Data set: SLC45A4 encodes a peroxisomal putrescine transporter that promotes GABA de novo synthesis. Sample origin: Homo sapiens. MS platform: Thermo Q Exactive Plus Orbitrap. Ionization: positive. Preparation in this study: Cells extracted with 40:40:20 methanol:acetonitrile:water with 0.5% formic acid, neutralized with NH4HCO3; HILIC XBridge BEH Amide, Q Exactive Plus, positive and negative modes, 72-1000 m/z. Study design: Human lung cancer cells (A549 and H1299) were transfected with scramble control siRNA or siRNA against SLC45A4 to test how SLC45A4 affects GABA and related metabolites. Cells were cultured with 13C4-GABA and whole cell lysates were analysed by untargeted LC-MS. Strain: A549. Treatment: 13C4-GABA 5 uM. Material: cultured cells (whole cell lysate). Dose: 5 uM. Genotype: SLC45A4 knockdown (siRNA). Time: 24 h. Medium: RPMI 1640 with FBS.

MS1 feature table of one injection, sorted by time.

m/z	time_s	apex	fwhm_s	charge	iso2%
515.073	531	1.6e5	6	1	-
537.056	531	6.7e4	5	-	-
210.183	531	4.1e4	6	-	-
477.113	532	5.3e4	5	-	-
499.093	532	3.2e4	4	-	-
531.037	532	5.3e4	5	-	-
349.117	532	3.0e4	27	-	-
175.119	533	1.4e5	17	-	-
168.656	533	7.1e4	13	-	-
178.122	533	4.8e4	132	-	-
450.292	533	4.3e4	13	-	-
123.085	533	3.1e4	122	-	-
89.079	533	5.0e4	454	-	-
103.087	533	3.6e4	163	-	-
247.166	533	1.6e5	194	-	-
449.337	533	6.4e4	105	-	-
296.242	533	3.0e4	12	-	-
148.097	534	4.0e4	31	-	-
676.106	534	3.9e4	5	-	-
653.121	534	2.4e5	7	1	-
659.139	534	9.2e4	8	-	-
290.198	534	8.6e4	5	-	-
668.132	534	3.6e4	5	-	-
316.057	535	1.2e5	6	-	-
339.096	535	1.1e5	11	-	-
322.070	535	9.1e4	11	-	-
387.064	535	9.0e4	9	-	-
464.307	535	9.0e4	13	-	-
328.057	535	8.2e4	6	-	-
159.185	535	6.7e4	58	-	-
239.665	535	6.1e4	49	-	-
233.914	535	5.2e4	9	-	-
151.011	535	4.9e4	12	-	-
164.007	535	4.8e4	10	-	-
365.105	535	4.5e4	13	-	-
630.185	535	4.4e4	7	-	-
129.066	535	4.2e4	15	-	-
189.019	535	4.2e4	13	-	-
681.121	535	3.8e4	9	-	-
300.062	535	3.6e4	5	-	-
